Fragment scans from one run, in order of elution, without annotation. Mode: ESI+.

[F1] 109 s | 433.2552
strong (>30%): 320.8091 345.2067 373.1644 415.2365 416.2477
medium (5-30%): 127.0384 275.2249 289.1033 323.0182 335.0417 359.1943 371.0747 375.1059 387.3140 388.8780 391.0327 397.2211 398.1671

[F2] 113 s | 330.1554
strong (>30%): 312.1398 313.1856
medium (5-30%): 186.1867 244.9982 253.1354 256.1225 267.1652 270.1427 271.0382 295.1631
weak (<5%): 207.2511 258.1247 259.0328 281.1356 283.2441 294.2177

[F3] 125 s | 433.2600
strong (>30%): 320.9977 373.1147 415.2329 416.3235
medium (5-30%): 208.9717 289.2134 313.1697 322.8813 335.2033 345.2195 359.1766 375.0695 387.2787 389.3183 391.2301 397.1627 398.1862 404.0167

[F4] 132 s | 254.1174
strong (>30%): 195.1869
medium (5-30%): 122.9640 196.0644 216.1544 236.0915 236.1245 236.1631

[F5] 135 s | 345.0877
strong (>30%): 327.2160 328.1992
medium (5-30%): 213.1998 225.0372 285.1528 299.1888 309.2356 313.0740
weak (<5%): 197.1604 257.2046 263.1327 281.2322 289.0363 301.2175 302.1931 303.2105 317.1710 326.2349

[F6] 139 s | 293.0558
strong (>30%): 197.0703 215.0609 261.0048 275.0395
medium (5-30%): 243.0200

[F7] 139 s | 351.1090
strong (>30%): 210.2538 292.9282 308.2183 333.1166
medium (5-30%): 164.2004 172.2180 193.0971 211.2025 218.1654 219.0956 265.2737 287.2011 291.0537 304.3655 307.1283 319.1212 334.1610 342.4212

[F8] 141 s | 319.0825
strong (>30%): 221.2439 301.1738
medium (5-30%): 147.0854 155.1052 157.0930 243.2894 259.2915 261.2529 273.2988 275.2792 276.1997 277.2650 283.0830 287.1214 291.2151 296.2365 300.2584 302.1604

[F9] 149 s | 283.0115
strong (>30%): 133.0795 177.0280 265.1558
medium (5-30%): 135.1307 195.1779 204.9994 215.2332 221.1747 223.1677 239.1208 266.2723
weak (<5%): 161.1069 207.1899 209.1460

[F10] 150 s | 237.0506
strong (>30%): 205.0596
medium (5-30%): 104.1412 118.9664 163.1807 219.1555
weak (<5%): 179.1607 209.1192 220.1539

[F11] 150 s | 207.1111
strong (>30%): 131.1214 133.1202 143.1791 147.1815 149.1632 161.2030 164.1158 165.1375 177.2292 179.1537 189.1473
medium (5-30%): 86.0318 103.1297 123.0567 134.9572 145.0594 170.9829 174.0806

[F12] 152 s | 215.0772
strong (>30%): 119.0764
medium (5-30%): 71.1052 97.0952 101.0974 165.1571 197.1303

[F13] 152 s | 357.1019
strong (>30%): 193.0952
medium (5-30%): 215.0779 275.0879 301.0251
weak (<5%): 128.9542 164.9212 181.0842 183.0652 197.0788 209.0779 275.1986 282.1514 297.1073

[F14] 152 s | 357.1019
strong (>30%): 193.0516
medium (5-30%): 275.1309 297.0303 300.9551 348.7338
weak (<5%): 269.0629 283.0494 325.1378 339.1334

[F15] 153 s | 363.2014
strong (>30%): 104.9925 128.9536 215.0771 303.1596 331.0937
medium (5-30%): 97.0226 101.9118 125.0116 191.0677 193.0946 199.1068 275.1599 275.1949 312.1110 331.1476 345.2043

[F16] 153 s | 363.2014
strong (>30%): 193.1540 281.0702 330.9929 345.2271
medium (5-30%): 215.1266 221.2312 259.1466 275.2092 291.1006 301.3114 303.2533 304.9360 317.1942 320.3271 327.2927 328.0476 341.9284 346.1286

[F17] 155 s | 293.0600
strong (>30%): 128.9538
medium (5-30%): 97.0049 197.0578 215.0685
weak (<5%): 119.0705 158.0305 167.0471 243.0186

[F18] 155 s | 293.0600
strong (>30%): 128.9857 197.0122 215.0250 260.9804 275.0529
medium (5-30%): 243.0275
weak (<5%): 205.1177 211.0837 233.1101 235.1405

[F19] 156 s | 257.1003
strong (>30%): 155.0196 159.0389
medium (5-30%): 111.0582 125.0734 131.0092 175.0490 193.1674 197.1488 213.0275 225.2054 239.1337 240.1206
weak (<5%): 169.1185 188.9222 211.1132 214.1672 215.1084 221.0782

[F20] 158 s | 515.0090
strong (>30%): 104.9924 186.9958 268.9992

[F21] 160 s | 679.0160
strong (>30%): 186.9960 268.9993
medium (5-30%): 104.9924

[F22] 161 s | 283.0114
strong (>30%): 89.0290 133.1110 177.1373 265.2143
medium (5-30%): 119.0623 150.0436 179.1497 195.1411 207.1399 208.1261 209.1205 221.2053 223.1787 225.1831 239.2499 250.1412 251.1890 264.2247

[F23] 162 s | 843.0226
strong (>30%): 678.9465 760.9443
medium (5-30%): 514.9833
weak (<5%): 596.9446

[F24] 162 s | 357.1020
strong (>30%): 193.0951
medium (5-30%): 104.9922 193.0081 215.0775 269.1369
weak (<5%): 123.0412 128.9533 275.1966

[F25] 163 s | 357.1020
strong (>30%): 193.0967
medium (5-30%): 275.0780 297.0405
weak (<5%): 269.1356

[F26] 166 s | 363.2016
strong (>30%): 215.0774
medium (5-30%): 104.9921 119.0859 121.0646 128.9540 163.1123 165.8736 199.1040 221.0186 285.1875 303.1562 327.1965 345.2064
weak (<5%): 95.1063 114.8957 146.8333 193.0826 310.9116

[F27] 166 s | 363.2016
strong (>30%): 193.1367 215.0779 281.0938 303.1224 327.1036 345.1897
medium (5-30%): 199.1189 221.0642 267.2665 275.2813 285.2530 291.0608 297.0929 305.2161 309.3420 319.1838 331.0889 346.2178

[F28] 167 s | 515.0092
strong (>30%): 104.9924 186.9960 268.9994

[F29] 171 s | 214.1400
strong (>30%): 214.1420
weak (<5%): 186.0917

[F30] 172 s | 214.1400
strong (>30%): 158.1319 167.1260 172.0566 186.0908 196.1332 197.2444
medium (5-30%): 70.9626 127.0944 130.0212 138.0903 150.1255 152.0988 153.2020 168.0364 178.9478 182.1218 185.1801 187.0071

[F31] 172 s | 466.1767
strong (>30%): 393.0874
medium (5-30%): 128.9538 337.0241 340.8838 380.8750 449.1474

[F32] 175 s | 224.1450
strong (>30%): 164.1011 205.1056 206.1117 207.1181
medium (5-30%): 137.1125 163.0950 164.1235 165.1076
weak (<5%): 136.1061 163.1175 165.0551

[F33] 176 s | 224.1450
strong (>30%): 205.1355 206.0903
medium (5-30%): 207.0859

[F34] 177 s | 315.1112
strong (>30%): 121.0647 187.1121 297.1855
medium (5-30%): 90.1085 97.1295 126.9979 128.9542 165.0923 182.0138 226.1806 233.1146 242.0461 260.7663 269.1906 283.0136 297.8665

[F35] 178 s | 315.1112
strong (>30%): 187.0851 269.2236 297.1721 315.1158
medium (5-30%): 123.0776 165.0897 169.1291 209.1299 227.0926 245.1755 255.1665 257.2087 273.2087 279.2636 283.1628 287.3310 296.1835 298.2292

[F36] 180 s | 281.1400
strong (>30%): 220.1167 221.1227
medium (5-30%): 188.0903 189.0966 205.1056 206.1118 248.1115 249.1178 281.1380
weak (<5%): 163.0950

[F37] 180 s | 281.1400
strong (>30%): 248.1257 249.1044
medium (5-30%): 205.0940 206.1046 220.1513 221.1212 263.1570

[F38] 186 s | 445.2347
strong (>30%): 385.1159 427.1510 428.2148 429.0785 445.2296
medium (5-30%): 237.1196 255.0544 289.2072 313.2274 357.1301 363.1049 371.3425 382.0688 387.1844 389.0144 399.3544 401.0975 436.6756

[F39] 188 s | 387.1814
strong (>30%): 105.0577 281.0793
medium (5-30%): 97.0420 119.0548 127.0155 233.0793 263.0789 265.0710 331.0966 369.1690
weak (<5%): 137.0257 145.0556 245.0839

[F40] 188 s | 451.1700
strong (>30%): 331.1312 377.0925 387.1942 395.1027 433.1548
medium (5-30%): 165.0316 175.0159 231.0787 321.0296 339.0399 369.1836
weak (<5%): 117.0102 275.0690 313.1208

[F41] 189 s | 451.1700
strong (>30%): 387.1542 395.0307 433.1173
weak (<5%): 331.1052

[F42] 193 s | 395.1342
strong (>30%): 185.0381 243.1081 301.1638 319.1012 363.1521 377.1178
medium (5-30%): 113.0675 201.0895 239.0669 253.1081 275.0842 277.1317 309.0853 320.9928 331.2131 333.1619 335.1459 351.0779

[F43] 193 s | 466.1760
strong (>30%): 337.0251 393.0875
medium (5-30%): 97.9679 123.1133 124.8723 158.1124 182.1903 250.1736 394.1414 406.2239 432.0181 457.7315

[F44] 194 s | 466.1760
strong (>30%): 449.1082
medium (5-30%): 448.0401
weak (<5%): 406.2590

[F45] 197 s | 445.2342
strong (>30%): 427.1462 428.4176 429.2037
medium (5-30%): 181.1445 197.0345 313.1153 315.3474 325.2534 326.4003 347.0919 357.2601 385.1815 387.2517 401.1475 409.2510 413.3542 415.3727 417.3169

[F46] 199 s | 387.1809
strong (>30%): 105.0459 281.0457
medium (5-30%): 118.9832 126.9874 233.1229 263.0370 265.0245 331.1062 369.1387
weak (<5%): 96.9792 145.0248 245.0815

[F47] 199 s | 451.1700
strong (>30%): 331.1312 377.0924 387.1942 395.1027 433.1546
medium (5-30%): 165.0315 175.0158 231.0787 313.1210 321.0298 339.0399 369.1833
weak (<5%): 275.0691

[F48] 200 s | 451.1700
strong (>30%): 387.2166 395.0977 433.1619
weak (<5%): 331.2176

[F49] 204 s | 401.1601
strong (>30%): 265.1005 383.1447
medium (5-30%): 119.0419 345.1837 384.2529
weak (<5%): 341.0064

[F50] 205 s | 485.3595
strong (>30%): 184.1765 302.1912
medium (5-30%): 102.0870 385.2776 405.3677 424.3309 425.1874 427.2311 429.0621 467.2576 468.2663
weak (<5%): 128.0406 185.1752 303.2001 345.2799

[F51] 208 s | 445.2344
strong (>30%): 427.2310 428.3341 429.1894
medium (5-30%): 313.2115 315.1028 357.3658 373.2192 385.1383 387.2786 389.1243 400.3244 401.2312 409.2777 426.2031
weak (<5%): 259.0859 278.1330 371.2472 410.1552

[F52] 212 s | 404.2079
strong (>30%): 387.1452
medium (5-30%): 327.1608 369.2407 386.1938
weak (<5%): 344.3609

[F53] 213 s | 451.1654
strong (>30%): 387.1891 395.1336 433.1867
weak (<5%): 331.1877

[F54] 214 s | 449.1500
strong (>30%): 337.0246 393.0858
medium (5-30%): 260.9927 392.1088

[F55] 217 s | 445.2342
strong (>30%): 427.3031 428.2943
medium (5-30%): 231.0314 234.0923 283.1940 325.2279 343.1624 371.3123 384.9758 409.1234 429.1159
weak (<5%): 255.1474 316.7344 319.2789 339.2156 347.3463 387.1017 399.3090

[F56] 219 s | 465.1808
strong (>30%): 387.1968 409.0879 433.1377
weak (<5%): 331.1584 465.1743

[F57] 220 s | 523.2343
strong (>30%): 465.1373
medium (5-30%): 463.2206 505.2587 506.1837
weak (<5%): 295.2045 405.1932 435.3223 449.2921 461.3383 477.2477 479.1033 491.3197 504.6506

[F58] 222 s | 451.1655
strong (>30%): 387.1404 395.0651 433.1131
weak (<5%): 331.0969

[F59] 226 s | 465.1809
strong (>30%): 387.1524 409.0998 433.1453
weak (<5%): 331.1276 377.0671

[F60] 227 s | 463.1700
strong (>30%): 407.1028 463.1689
medium (5-30%): 275.0086 351.0399

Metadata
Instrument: LTQ Velos ETD
Run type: pooled QC
Method: LC-MS/MS lipidomics, positive mode
Dataset: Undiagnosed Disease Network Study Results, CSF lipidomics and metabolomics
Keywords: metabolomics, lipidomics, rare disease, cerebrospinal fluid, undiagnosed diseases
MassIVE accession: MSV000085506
